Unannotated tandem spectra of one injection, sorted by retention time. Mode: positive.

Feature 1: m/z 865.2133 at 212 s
136.0598 : 593; 188.0690 : 955; 189.0672 : 144; 205.0956 : 1000; 206.1007 : 173; 216.0876 : 232; 288.0354 : 187; 306.0513 : 144; 332.0742 : 667; 333.0613 : 220; 492.0645 : 199; 510.0688 : 144; 661.1058 : 220; 807.1055 : 239

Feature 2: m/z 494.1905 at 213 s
126.0550 : 394; 136.0611 : 423; 138.0542 : 1000; 144.0640 : 476; 146.0576 : 236; 148.0584 : 409; 168.0666 : 358; 186.0758 : 268; 188.0681 : 968; 188.1277 : 138; 190.0719 : 249; 205.0954 : 181; 301.1375 : 196; 329.1347 : 136

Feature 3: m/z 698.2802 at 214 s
84.0444 : 128; 97.0273 : 163; 138.0537 : 543; 144.0641 : 404; 148.0591 : 1000; 149.0616 : 143; 168.0625 : 329; 186.0737 : 367; 188.0671 : 143; 273.0995 : 157; 291.1146 : 624; 301.1341 : 292; 329.1325 : 470; 476.1836 : 420

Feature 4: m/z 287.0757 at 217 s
84.0423 : 78; 84.0826 : 78; 86.0080 : 83; 95.0257 : 126; 97.0293 : 80; 112.0504 : 580; 113.0573 : 97; 119.0392 : 131; 124.0513 : 115; 136.0607 : 1000; 144.0854 : 173; 146.0569 : 84; 188.0658 : 112; 223.1245 : 87

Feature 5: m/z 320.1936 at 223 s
84.0830 : 115; 110.0713 : 1000; 112.0502 : 130; 112.0861 : 139; 127.0506 : 119; 129.1021 : 288; 136.0619 : 231; 139.0926 : 108; 155.0918 : 220; 164.1184 : 159; 166.0612 : 121; 181.0620 : 108; 225.1700 : 112; 266.1243 : 106

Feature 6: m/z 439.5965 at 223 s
94.0545 : 150; 97.0296 : 310; 112.0496 : 1000; 113.0556 : 191; 115.0908 : 167; 136.0612 : 847; 136.9375 : 160; 137.0673 : 150; 138.0551 : 153; 184.0769 : 155; 190.1216 : 179; 213.1314 : 179; 219.1142 : 193; 286.1359 : 191

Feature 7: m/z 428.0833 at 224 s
83.0587 : 76; 95.0248 : 67; 97.0280 : 150; 110.0716 : 376; 112.0505 : 1000; 112.0868 : 110; 113.0349 : 84; 113.0527 : 85; 129.1020 : 103; 136.0606 : 98; 171.1515 : 74; 226.0766 : 73; 279.1494 : 61; 298.1129 : 73

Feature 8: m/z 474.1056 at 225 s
97.0287 : 66; 135.0282 : 111; 136.0618 : 927; 137.0641 : 88; 152.0559 : 1000; 153.0585 : 66; 167.0328 : 61; 195.0100 : 648; 196.0138 : 112; 216.1153 : 108; 240.0306 : 69; 348.0732 : 104; 462.1010 : 59; 463.0986 : 61

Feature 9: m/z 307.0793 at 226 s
97.0291 : 82; 98.0342 : 13; 107.0392 : 18; 109.0525 : 15; 110.0347 : 95; 119.0347 : 41; 135.0295 : 429; 136.0322 : 41; 136.0617 : 869; 137.0636 : 54; 150.0781 : 17; 152.0567 : 1000; 153.0441 : 68; 154.0476 : 15

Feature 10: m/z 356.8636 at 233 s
84.0788 : 48; 89.0423 : 54; 107.0502 : 39; 110.0701 : 37; 117.0348 : 124; 129.1015 : 42; 135.0437 : 185; 143.1183 : 38; 145.0275 : 210; 146.0329 : 39; 156.1188 : 34; 163.0388 : 1000; 164.0400 : 177; 186.1254 : 31

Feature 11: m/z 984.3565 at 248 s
125.0590 : 82; 142.0859 : 410; 145.0273 : 86; 160.0968 : 724; 161.0975 : 86; 177.0546 : 1000; 178.0575 : 126; 321.0946 : 77; 322.1496 : 327; 323.1521 : 59; 339.1062 : 267; 340.1108 : 62; 501.1625 : 45; 984.3557 : 212

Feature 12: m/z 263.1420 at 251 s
89.0393 : 38; 117.0333 : 229; 123.0443 : 35; 134.0351 : 54; 135.0432 : 17; 145.0287 : 863; 146.0321 : 57; 149.0593 : 181; 150.0636 : 13; 163.0381 : 25; 177.0547 : 1000; 178.0579 : 56; 222.1122 : 21; 248.1293 : 18

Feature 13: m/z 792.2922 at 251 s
142.0855 : 137; 145.0499 : 59; 147.0438 : 1000; 148.0477 : 102; 160.0954 : 110; 165.0536 : 117; 291.0865 : 165; 309.0957 : 188; 317.0627 : 122; 318.0672 : 60; 319.0736 : 76; 448.1921 : 148; 468.1833 : 145; 792.2857 : 57

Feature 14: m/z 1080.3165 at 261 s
145.0292 : 69; 163.0386 : 1000; 164.0434 : 78; 165.0381 : 34; 355.1021 : 301; 356.1034 : 93; 374.0735 : 165; 377.0819 : 102; 551.1202 : 197; 551.6232 : 84; 552.1269 : 34; 585.1120 : 35; 747.1432 : 84; 748.1419 : 33

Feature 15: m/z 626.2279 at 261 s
97.0295 : 107; 145.0292 : 77; 163.0397 : 166; 177.0543 : 217; 289.9405 : 61; 317.0654 : 996; 318.0682 : 242; 478.9886 : 96; 541.0104 : 105; 542.0101 : 83; 559.0147 : 77; 622.0297 : 103; 623.0313 : 1000; 624.0337 : 584

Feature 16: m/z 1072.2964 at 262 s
147.0435 : 630; 167.0336 : 1000; 169.0490 : 103; 214.0512 : 91; 258.0424 : 201; 275.0895 : 90; 293.1016 : 562; 294.1069 : 133; 317.0666 : 94; 329.0869 : 128; 335.0756 : 217; 414.1196 : 91; 420.0956 : 96; 459.1283 : 239

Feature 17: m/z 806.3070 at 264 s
97.0279 : 64; 117.0345 : 96; 125.0608 : 49; 142.0843 : 81; 145.0284 : 93; 160.0975 : 78; 163.0379 : 64; 177.0543 : 1000; 178.0569 : 104; 317.0624 : 53; 321.1030 : 79; 339.1042 : 124; 497.1041 : 53; 498.1961 : 67

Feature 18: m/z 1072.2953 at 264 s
147.0436 : 757; 167.0339 : 1000; 169.0502 : 114; 214.0524 : 130; 258.0420 : 412; 275.0907 : 110; 293.1025 : 727; 294.1031 : 193; 311.0770 : 112; 317.0660 : 198; 329.0840 : 192; 335.0755 : 254; 420.0936 : 203; 459.1263 : 175

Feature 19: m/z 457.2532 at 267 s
84.0833 : 490; 86.0955 : 501; 110.0704 : 376; 129.1023 : 1000; 183.1105 : 421; 183.1492 : 719; 185.1626 : 850; 213.1573 : 398; 226.1193 : 922; 230.0755 : 496; 244.1310 : 493; 313.1480 : 407; 341.1452 : 616; 358.1754 : 744

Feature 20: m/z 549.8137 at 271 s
84.0804 : 261; 86.0983 : 514; 129.1018 : 1000; 130.1022 : 183; 145.0271 : 186; 147.0448 : 412; 163.0704 : 405; 173.1280 : 718; 183.1125 : 332; 201.1225 : 390; 226.1558 : 231; 227.1021 : 259; 240.1335 : 209; 329.0661 : 222

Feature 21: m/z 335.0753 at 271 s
120.0801 : 133; 123.0431 : 220; 125.0269 : 217; 129.1047 : 168; 130.0665 : 111; 130.1073 : 108; 135.0453 : 133; 139.0387 : 162; 146.0564 : 108; 153.0180 : 117; 164.1351 : 167; 167.0350 : 1000; 195.1089 : 109; 205.0510 : 117

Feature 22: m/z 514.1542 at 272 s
129.1021 : 122; 133.0655 : 45; 139.0379 : 54; 141.1024 : 84; 167.0330 : 1000; 168.0394 : 88; 169.0973 : 75; 177.0252 : 105; 183.1138 : 56; 185.1624 : 63; 198.1250 : 50; 275.0592 : 63; 317.0642 : 75; 318.0690 : 49

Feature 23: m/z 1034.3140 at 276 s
147.0440 : 81; 293.1010 : 80; 383.0749 : 60; 401.0870 : 1000; 402.0898 : 256; 563.1387 : 298; 564.1434 : 95; 693.1804 : 37; 725.1932 : 72; 855.2350 : 156; 856.2370 : 88; 1017.2843 : 202; 1018.2883 : 151; 1019.2903 : 58

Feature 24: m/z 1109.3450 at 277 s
147.0442 : 91; 167.0332 : 64; 293.1019 : 167; 329.0652 : 562; 330.0688 : 143; 347.0760 : 1000; 348.0787 : 186; 491.1183 : 91; 621.1597 : 54; 783.2119 : 249; 784.2170 : 103; 945.2637 : 252; 946.2690 : 132; 947.2732 : 40

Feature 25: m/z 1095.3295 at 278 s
147.0441 : 119; 167.0343 : 54; 293.1011 : 156; 317.0656 : 60; 329.0647 : 729; 330.0695 : 127; 347.0757 : 1000; 348.0788 : 172; 491.1168 : 81; 621.1580 : 60; 783.2143 : 278; 784.2169 : 87; 945.2681 : 207; 946.2677 : 123

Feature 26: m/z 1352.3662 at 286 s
293.1002 : 52; 308.0891 : 140; 317.0655 : 1000; 318.0681 : 188; 429.0819 : 55; 479.1186 : 432; 480.1192 : 82; 641.1711 : 52; 771.2109 : 499; 772.2145 : 177; 773.2133 : 63; 933.2646 : 953; 934.2690 : 525; 935.2690 : 171

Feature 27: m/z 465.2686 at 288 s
110.0707 : 102; 119.0490 : 118; 120.0799 : 451; 121.0826 : 124; 129.1029 : 137; 136.0740 : 89; 145.0253 : 123; 147.0434 : 653; 177.0527 : 256; 178.0613 : 86; 233.1629 : 354; 317.0645 : 1000; 318.0706 : 188; 329.0638 : 81

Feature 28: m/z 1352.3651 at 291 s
147.0430 : 69; 293.0989 : 36; 303.0490 : 62; 317.0650 : 1000; 318.0688 : 145; 479.1170 : 367; 480.1207 : 94; 771.2109 : 365; 772.2144 : 206; 773.2179 : 88; 919.2526 : 70; 933.2637 : 594; 934.2690 : 303; 935.2730 : 111

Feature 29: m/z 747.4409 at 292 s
129.0981 : 144; 147.0425 : 237; 169.1364 : 112; 197.1303 : 167; 215.1401 : 111; 296.2003 : 154; 303.0531 : 130; 317.0685 : 170; 407.0836 : 115; 455.2955 : 154; 461.2754 : 177; 582.3640 : 166; 622.0346 : 128; 747.4402 : 1000

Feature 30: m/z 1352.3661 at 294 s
142.0853 : 150; 147.0433 : 243; 293.0983 : 433; 308.0919 : 262; 309.0961 : 201; 317.0652 : 1000; 318.0686 : 206; 319.0668 : 153; 429.0826 : 300; 479.1156 : 614; 771.2125 : 267; 772.2160 : 259; 933.2628 : 830; 934.2639 : 459

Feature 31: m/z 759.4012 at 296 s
129.1011 : 593; 147.0437 : 459; 175.1190 : 534; 183.1492 : 390; 200.1405 : 362; 211.1422 : 588; 227.1007 : 1000; 317.0644 : 412; 326.1707 : 793; 340.1850 : 555; 556.3165 : 480; 622.0275 : 435; 701.8284 : 414; 759.3941 : 899

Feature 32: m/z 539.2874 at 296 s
84.0820 : 138; 120.0842 : 238; 129.0993 : 292; 136.0753 : 1000; 147.0433 : 177; 157.1331 : 162; 159.0885 : 135; 169.1318 : 128; 187.1064 : 181; 211.1465 : 161; 230.0705 : 136; 249.1575 : 166; 292.1693 : 169; 317.0665 : 150

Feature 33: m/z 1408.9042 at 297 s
317.0659 : 1000; 318.0693 : 178; 319.0695 : 22; 479.1175 : 287; 480.1214 : 87; 481.1216 : 17; 771.2120 : 323; 772.2151 : 136; 773.2181 : 39; 774.2191 : 10; 933.2656 : 604; 934.2692 : 302; 935.2687 : 95; 936.2720 : 22

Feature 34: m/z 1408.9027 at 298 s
317.0655 : 1000; 318.0685 : 150; 319.0703 : 26; 479.1176 : 262; 480.1196 : 69; 481.1208 : 15; 771.2114 : 285; 772.2144 : 133; 773.2180 : 37; 933.2649 : 531; 934.2687 : 260; 935.2711 : 94; 936.2717 : 23

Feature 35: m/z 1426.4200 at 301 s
293.1010 : 126; 317.0652 : 1000; 318.0681 : 242; 335.0745 : 211; 479.1172 : 306; 480.1202 : 75; 771.2105 : 306; 772.2120 : 136; 801.2243 : 70; 933.2633 : 462; 934.2672 : 284; 935.2716 : 108; 963.2707 : 145; 964.2778 : 63

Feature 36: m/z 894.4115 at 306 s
129.1020 : 312; 147.0447 : 337; 163.0762 : 214; 167.0333 : 302; 209.0434 : 191; 293.1013 : 201; 317.0650 : 1000; 318.0675 : 187; 331.0800 : 269; 335.0749 : 342; 771.2145 : 153; 865.4777 : 890; 865.9782 : 536; 866.4768 : 204

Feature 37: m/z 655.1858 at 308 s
111.0429 : 116; 147.0442 : 1000; 148.0458 : 243; 169.0498 : 69; 173.0582 : 67; 177.0554 : 62; 187.0771 : 65; 199.0607 : 140; 231.0989 : 63; 275.0858 : 61; 293.1012 : 701; 294.1072 : 108; 317.0647 : 80; 331.0805 : 259

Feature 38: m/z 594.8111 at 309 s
84.0814 : 375; 102.0574 : 402; 112.0897 : 447; 120.0809 : 956; 127.0481 : 467; 129.1024 : 640; 201.1209 : 488; 376.1959 : 375; 425.2152 : 378; 469.2308 : 443; 486.2525 : 1000; 487.2588 : 509; 539.2550 : 658; 594.8106 : 562

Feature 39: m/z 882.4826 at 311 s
129.1060 : 16; 147.0432 : 13; 177.0551 : 33; 180.1378 : 15; 211.1452 : 15; 213.1580 : 22; 214.1627 : 16; 229.1531 : 73; 317.0650 : 34; 326.2430 : 25; 327.2423 : 17; 441.3069 : 30; 880.4941 : 20; 882.4821 : 1000

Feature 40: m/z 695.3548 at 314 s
120.0795 : 389; 129.1013 : 598; 147.0763 : 487; 183.1487 : 862; 185.0558 : 382; 185.1620 : 505; 207.0645 : 438; 230.0756 : 1000; 276.1682 : 369; 325.1373 : 442; 326.1708 : 746; 327.1736 : 347; 502.2994 : 389; 580.8093 : 424

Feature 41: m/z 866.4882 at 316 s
129.0996 : 25; 145.0484 : 18; 147.0424 : 21; 185.1657 : 13; 293.1038 : 16; 317.0627 : 39; 331.1872 : 16; 342.1748 : 12; 376.7410 : 12; 552.3068 : 12; 604.3442 : 13; 633.1218 : 16; 862.4744 : 13; 866.4875 : 1000

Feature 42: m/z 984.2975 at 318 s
111.0456 : 53; 147.0437 : 768; 148.0475 : 83; 167.0341 : 427; 168.0356 : 64; 177.0535 : 91; 185.0440 : 411; 213.0905 : 125; 231.0995 : 78; 249.0395 : 84; 293.1015 : 1000; 294.1055 : 212; 309.1024 : 70; 317.0659 : 90

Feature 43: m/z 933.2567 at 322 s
147.0421 : 12; 293.0958 : 12; 317.0626 : 1000; 318.0648 : 213; 319.0684 : 34; 479.1120 : 169; 480.1184 : 45; 616.3241 : 14; 771.2034 : 150; 772.2073 : 54; 773.2147 : 14; 930.9843 : 18; 931.4844 : 37; 933.2576 : 101

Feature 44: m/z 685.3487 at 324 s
136.0748 : 365; 199.1779 : 79; 200.1360 : 78; 227.1740 : 74; 233.0904 : 113; 250.1164 : 151; 261.0846 : 154; 278.1113 : 1000; 279.1137 : 112; 295.1594 : 79; 346.1711 : 68; 391.1942 : 468; 392.1948 : 124; 504.2779 : 91

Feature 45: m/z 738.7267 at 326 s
129.1008 : 141; 157.0967 : 108; 169.1330 : 166; 183.1474 : 150; 185.0954 : 157; 197.1290 : 176; 203.0665 : 118; 211.1416 : 132; 233.1466 : 130; 300.1170 : 233; 425.2375 : 138; 472.2866 : 1000; 473.2883 : 156; 738.7265 : 112

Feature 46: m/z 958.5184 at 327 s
129.1006 : 176; 197.0904 : 223; 215.1025 : 362; 268.1297 : 242; 286.1382 : 316; 317.0650 : 247; 369.1735 : 289; 387.1897 : 256; 426.2051 : 158; 452.2136 : 378; 470.2227 : 514; 471.2267 : 168; 583.3049 : 235; 958.5142 : 1000

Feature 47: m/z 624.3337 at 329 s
120.0791 : 25; 166.0858 : 30; 185.1629 : 21; 253.1161 : 25; 326.1685 : 21; 331.9500 : 24; 393.9654 : 38; 413.9738 : 34; 455.9832 : 39; 475.9875 : 40; 477.9850 : 55; 540.0000 : 135; 558.0121 : 53; 622.0225 : 1000

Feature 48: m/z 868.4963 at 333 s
120.0791 : 32; 121.1005 : 23; 129.0993 : 26; 145.0503 : 37; 163.0587 : 29; 183.1510 : 31; 249.1006 : 25; 253.1993 : 27; 293.0961 : 24; 325.1097 : 22; 864.4547 : 23; 865.4713 : 23; 866.4788 : 1000; 868.4939 : 808

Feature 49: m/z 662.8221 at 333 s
86.0991 : 79; 87.0582 : 75; 115.0891 : 73; 120.0774 : 187; 129.1023 : 155; 136.0731 : 115; 154.0044 : 74; 173.1264 : 437; 201.1215 : 190; 230.0768 : 187; 240.1322 : 109; 263.1361 : 1000; 264.1454 : 144; 430.1891 : 84

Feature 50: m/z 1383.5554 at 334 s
147.0481 : 173; 159.0893 : 175; 187.0635 : 214; 221.1031 : 540; 249.0962 : 555; 250.1080 : 302; 320.1317 : 331; 435.1579 : 1000; 436.1677 : 209; 645.2941 : 192; 1359.8888 : 217; 1378.2019 : 173; 1378.5880 : 268; 1383.5676 : 861

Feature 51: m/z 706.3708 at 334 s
86.0959 : 325; 120.0790 : 445; 136.0753 : 659; 205.1153 : 309; 212.1010 : 240; 428.7433 : 256; 486.2507 : 267; 607.3141 : 419; 622.0237 : 452; 635.8232 : 380; 692.8525 : 1000; 693.3452 : 799; 693.8575 : 247; 706.3693 : 279

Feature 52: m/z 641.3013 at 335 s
120.0798 : 109; 129.1009 : 153; 143.1186 : 226; 157.1310 : 61; 171.1135 : 138; 226.1168 : 87; 231.0589 : 70; 244.1294 : 140; 263.1378 : 1000; 264.1409 : 179; 341.1449 : 73; 359.1539 : 64; 456.1754 : 114; 589.2032 : 123

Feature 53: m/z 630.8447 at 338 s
86.0990 : 199; 120.0799 : 442; 129.1023 : 359; 166.0858 : 884; 185.1637 : 561; 201.1223 : 528; 207.1114 : 255; 213.1595 : 247; 253.1175 : 1000; 326.1712 : 469; 341.1431 : 202; 358.1723 : 283; 448.2484 : 241; 570.3222 : 443

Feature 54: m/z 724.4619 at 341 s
86.0994 : 6; 104.0711 : 7; 110.0711 : 8; 119.0492 : 5; 129.1000 : 6; 145.0470 : 5; 177.0533 : 5; 227.1045 : 7; 542.3289 : 5; 622.0272 : 12; 722.4418 : 9; 724.4622 : 1000

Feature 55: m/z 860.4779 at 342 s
86.0929 : 12; 120.0798 : 15; 129.1002 : 15; 136.0571 : 10; 136.0751 : 12; 147.0430 : 12; 171.1190 : 10; 183.1474 : 10; 286.1662 : 11; 509.1476 : 29; 697.3030 : 15; 808.4452 : 10; 858.9684 : 16; 860.4764 : 1000

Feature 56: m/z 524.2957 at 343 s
85.0303 : 38; 98.0964 : 26; 120.0798 : 49; 127.0402 : 60; 128.0466 : 17; 129.0542 : 80; 129.1028 : 21; 145.0486 : 41; 147.0625 : 26; 166.0887 : 22; 398.3416 : 1000; 399.3439 : 347; 400.3477 : 44; 453.7442 : 20

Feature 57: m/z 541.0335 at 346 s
84.0827 : 528; 86.0964 : 572; 104.0542 : 667; 110.0706 : 980; 120.0790 : 922; 129.1016 : 982; 146.0632 : 434; 147.1134 : 572; 169.0587 : 552; 186.0864 : 1000; 197.1287 : 519; 228.0991 : 350; 253.0941 : 423; 299.1712 : 346

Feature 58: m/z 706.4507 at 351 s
263.1388 : 5; 704.4358 : 8; 706.4507 : 1000

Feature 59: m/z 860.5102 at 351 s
509.1507 : 11; 852.5083 : 1000; 852.6912 : 12; 853.5112 : 624; 854.5157 : 138; 855.5210 : 52; 856.5187 : 456; 857.5228 : 168; 858.5241 : 57

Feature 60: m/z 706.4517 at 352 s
263.1356 : 7; 706.4514 : 1000

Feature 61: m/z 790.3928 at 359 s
110.0717 : 263; 120.0795 : 289; 173.1282 : 371; 217.1321 : 945; 245.1276 : 1000; 251.1029 : 261; 265.1562 : 558; 344.1951 : 530; 509.2770 : 522; 528.7481 : 368; 637.3176 : 264; 707.8536 : 434; 708.3463 : 377; 790.3956 : 340

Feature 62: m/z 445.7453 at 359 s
83.0122 : 52; 85.0300 : 54; 98.0393 : 52; 98.0964 : 49; 103.0573 : 49; 129.0526 : 54; 130.0508 : 84; 200.0250 : 48; 398.3415 : 1000; 399.3477 : 240; 399.4097 : 51; 400.3535 : 126; 401.3520 : 54; 445.7450 : 127

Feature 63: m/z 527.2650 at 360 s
110.0717 : 516; 111.0752 : 158; 120.0803 : 1000; 166.0850 : 521; 167.0876 : 174; 173.1272 : 396; 174.1314 : 135; 217.1311 : 463; 219.1484 : 165; 253.0957 : 273; 326.1708 : 170; 338.1841 : 155; 368.1188 : 151; 425.2362 : 146

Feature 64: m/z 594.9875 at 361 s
84.0819 : 268; 86.0983 : 316; 120.0798 : 655; 129.1020 : 831; 201.1203 : 442; 217.1338 : 1000; 218.1497 : 481; 230.0782 : 306; 233.1645 : 320; 245.1268 : 850; 246.1300 : 550; 247.1457 : 641; 344.1938 : 663; 491.2622 : 456

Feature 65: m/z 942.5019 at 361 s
120.0805 : 40; 129.1003 : 91; 173.1288 : 58; 189.0742 : 39; 201.1223 : 44; 218.1489 : 75; 344.1899 : 57; 894.5189 : 70; 895.5293 : 78; 896.5201 : 44; 938.5090 : 636; 939.5118 : 1000; 940.5170 : 444; 942.5005 : 194

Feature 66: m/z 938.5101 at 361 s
129.1012 : 6; 189.0758 : 12; 380.3311 : 8; 398.3427 : 6; 734.4487 : 6; 894.5169 : 67; 895.5227 : 33; 896.5208 : 8; 936.4938 : 6; 938.5105 : 1000

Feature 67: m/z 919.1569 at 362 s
129.1003 : 1000; 143.1152 : 353; 171.1112 : 313; 211.1418 : 341; 218.1485 : 725; 286.1376 : 308; 325.1151 : 306; 331.2367 : 604; 344.1954 : 271; 478.3014 : 369; 491.2602 : 271; 681.8364 : 280; 821.4938 : 318; 919.1595 : 539

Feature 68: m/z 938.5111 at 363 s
189.0751 : 11; 380.3292 : 7; 398.3404 : 9; 399.3425 : 5; 734.4484 : 5; 835.4973 : 6; 894.5167 : 78; 895.5195 : 50; 896.5232 : 20; 936.4966 : 5; 938.5099 : 1000

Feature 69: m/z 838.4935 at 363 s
120.0785 : 6; 129.1011 : 14; 135.0862 : 7; 136.0771 : 21; 183.1153 : 8; 201.1218 : 22; 219.1358 : 9; 227.1072 : 8; 229.1202 : 7; 249.1627 : 6; 271.2049 : 7; 301.2095 : 7; 835.9073 : 7; 838.4932 : 1000

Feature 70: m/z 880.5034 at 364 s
101.0767 : 24; 119.0449 : 23; 129.1033 : 29; 189.1425 : 25; 211.1455 : 24; 213.1699 : 31; 245.1374 : 28; 259.0992 : 25; 279.0168 : 29; 356.1288 : 29; 639.3584 : 24; 668.9025 : 29; 878.0148 : 24; 880.5040 : 1000

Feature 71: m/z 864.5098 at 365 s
116.0700 : 30; 129.1054 : 25; 136.0749 : 53; 169.1367 : 22; 187.1434 : 30; 199.1076 : 21; 217.1289 : 22; 227.1038 : 63; 249.1585 : 24; 427.2044 : 23; 807.4974 : 21; 862.2059 : 21; 862.4849 : 27; 864.5071 : 1000

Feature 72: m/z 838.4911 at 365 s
102.0606 : 54; 129.0995 : 57; 136.0739 : 86; 145.0511 : 59; 163.0559 : 79; 184.1093 : 48; 201.1228 : 61; 203.1011 : 46; 211.1376 : 58; 295.1609 : 52; 297.1825 : 65; 315.2001 : 48; 477.2962 : 48; 838.4934 : 1000

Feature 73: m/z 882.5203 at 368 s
97.0280 : 10; 129.0995 : 11; 135.1264 : 11; 136.0750 : 11; 211.1367 : 10; 214.1201 : 11; 217.1323 : 14; 485.2524 : 10; 489.2112 : 9; 713.3484 : 10; 787.5620 : 11; 880.4294 : 11; 880.5136 : 30; 882.5193 : 1000

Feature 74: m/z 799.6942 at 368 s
129.1017 : 231; 136.0735 : 278; 185.1650 : 917; 199.1076 : 672; 201.1198 : 223; 211.1439 : 250; 213.1571 : 1000; 214.1633 : 266; 227.1033 : 815; 326.1678 : 483; 340.1828 : 292; 718.1367 : 282; 718.6293 : 330; 746.6504 : 251

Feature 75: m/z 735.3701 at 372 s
120.0804 : 329; 129.1016 : 475; 136.0752 : 256; 145.0494 : 294; 166.0865 : 334; 182.0799 : 408; 217.1323 : 649; 227.2025 : 472; 245.1274 : 1000; 265.1540 : 554; 344.1960 : 327; 390.2632 : 292; 509.2769 : 256; 529.7555 : 310

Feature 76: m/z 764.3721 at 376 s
120.0795 : 157; 143.1156 : 229; 166.0848 : 226; 217.1310 : 406; 219.1482 : 187; 226.1226 : 174; 245.1278 : 1000; 247.1440 : 157; 265.1532 : 566; 344.1965 : 238; 509.2784 : 271; 510.2715 : 145; 622.0400 : 204; 759.3119 : 144

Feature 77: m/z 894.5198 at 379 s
120.0836 : 156; 130.0712 : 106; 136.0726 : 128; 166.0871 : 84; 173.1350 : 104; 185.1610 : 157; 217.1349 : 193; 230.0733 : 85; 233.1632 : 84; 245.1266 : 408; 265.1555 : 151; 509.2729 : 133; 686.3600 : 80; 894.5215 : 1000

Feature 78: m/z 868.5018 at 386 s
84.0864 : 71; 111.0590 : 53; 129.1010 : 105; 136.0990 : 76; 157.1126 : 47; 183.1464 : 50; 351.0741 : 48; 568.2947 : 53; 707.1599 : 48; 741.4642 : 48; 748.5574 : 53; 854.5503 : 79; 866.5002 : 64; 868.5065 : 1000

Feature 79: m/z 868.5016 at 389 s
112.0775 : 78; 116.0688 : 94; 129.1025 : 82; 168.0662 : 93; 182.0887 : 90; 213.1147 : 61; 539.7596 : 62; 596.6674 : 64; 636.4005 : 78; 672.2028 : 64; 719.8956 : 71; 856.7366 : 62; 858.4252 : 64; 868.5035 : 1000

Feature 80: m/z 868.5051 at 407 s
84.0822 : 148; 103.0534 : 133; 116.0698 : 325; 120.0838 : 213; 129.1029 : 116; 136.0775 : 193; 163.0419 : 97; 177.1008 : 211; 187.1474 : 120; 200.1420 : 103; 237.1209 : 103; 412.2071 : 101; 770.3434 : 194; 868.5042 : 1000

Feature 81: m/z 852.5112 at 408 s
86.0930 : 98; 87.0568 : 127; 102.0587 : 101; 110.0714 : 108; 116.0691 : 162; 136.0750 : 117; 177.1034 : 156; 185.1631 : 104; 215.1428 : 104; 322.9520 : 103; 357.1742 : 106; 495.1313 : 98; 820.5382 : 100; 852.5104 : 1000

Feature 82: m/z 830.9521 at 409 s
86.0985 : 302; 91.0552 : 190; 120.0801 : 663; 127.0974 : 187; 130.1030 : 201; 136.0743 : 251; 177.1019 : 1000; 189.0880 : 227; 205.0993 : 345; 223.1153 : 273; 228.1304 : 201; 230.0816 : 184; 237.1237 : 719; 265.1176 : 219

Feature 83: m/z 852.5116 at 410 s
86.0985 : 70; 103.0614 : 75; 113.0713 : 75; 116.0703 : 99; 116.0957 : 70; 120.0790 : 111; 157.1027 : 55; 173.1304 : 62; 187.1408 : 57; 832.7836 : 58; 849.5879 : 58; 850.1096 : 58; 850.4881 : 58; 852.5067 : 1000

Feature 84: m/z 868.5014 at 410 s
86.0959 : 182; 108.0559 : 144; 116.0685 : 253; 136.0745 : 207; 180.0875 : 166; 261.1518 : 144; 317.0634 : 163; 595.2990 : 190; 598.5829 : 141; 799.0883 : 141; 824.3416 : 141; 841.9723 : 158; 857.4474 : 158; 868.5009 : 1000

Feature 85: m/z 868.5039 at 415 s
85.0353 : 117; 103.0553 : 123; 116.0706 : 121; 120.0852 : 117; 129.0990 : 134; 136.0827 : 146; 147.0767 : 207; 159.0851 : 167; 223.1603 : 117; 444.9917 : 127; 508.0581 : 131; 732.9338 : 111; 772.4136 : 115; 868.5061 : 1000

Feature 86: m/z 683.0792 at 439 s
87.0586 : 55; 186.0569 : 52; 273.0212 : 51; 287.9247 : 54; 304.9022 : 47; 326.1541 : 48; 436.1856 : 48; 445.4490 : 48; 539.9972 : 111; 570.7570 : 48; 622.0275 : 1000; 623.0368 : 129; 624.0358 : 48; 656.9537 : 54

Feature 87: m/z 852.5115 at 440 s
84.0462 : 94; 102.0585 : 128; 120.0811 : 94; 137.0888 : 94; 167.0880 : 126; 170.0659 : 137; 300.1159 : 118; 386.0093 : 100; 410.4685 : 100; 413.2245 : 105; 416.7524 : 109; 585.0098 : 104; 678.8121 : 104; 852.5089 : 1000

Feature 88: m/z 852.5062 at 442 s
98.9807 : 94; 116.0704 : 148; 120.0798 : 102; 133.0634 : 110; 187.1496 : 94; 192.1018 : 98; 237.1185 : 131; 242.8197 : 112; 387.8123 : 113; 576.2900 : 112; 712.3505 : 104; 824.3580 : 96; 830.4090 : 119; 852.5074 : 1000

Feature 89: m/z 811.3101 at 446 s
105.0719 : 14; 129.1058 : 15; 177.0993 : 18; 280.1372 : 13; 409.1617 : 65; 410.1641 : 14; 425.0560 : 15; 425.1356 : 1000; 426.1389 : 283; 427.1357 : 120; 428.1385 : 23; 539.6559 : 13; 666.9138 : 14; 677.3782 : 12

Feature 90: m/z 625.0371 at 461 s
289.9436 : 26; 331.9516 : 31; 351.9580 : 26; 393.9712 : 50; 413.9763 : 46; 415.9729 : 36; 455.9838 : 33; 475.9920 : 30; 477.9896 : 80; 540.0065 : 179; 541.0074 : 40; 558.0145 : 66; 622.0284 : 1000; 623.0312 : 405

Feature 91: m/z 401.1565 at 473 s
83.0521 : 102; 121.0622 : 195; 133.9750 : 188; 175.0147 : 1000; 193.0286 : 129; 227.0406 : 121; 231.0760 : 169; 275.0645 : 146; 277.8654 : 112; 288.9748 : 116; 331.1309 : 918; 375.9570 : 127; 381.3008 : 127; 387.1973 : 206

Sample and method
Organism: Solanum tuberosum
Acquired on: maXis Impact
Study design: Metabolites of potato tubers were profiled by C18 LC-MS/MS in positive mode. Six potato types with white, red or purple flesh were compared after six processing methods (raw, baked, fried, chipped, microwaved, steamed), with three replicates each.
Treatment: Microwaved
Strain: All Blue
Method: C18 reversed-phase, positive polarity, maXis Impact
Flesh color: Purple
Material: potato tuber
Dataset: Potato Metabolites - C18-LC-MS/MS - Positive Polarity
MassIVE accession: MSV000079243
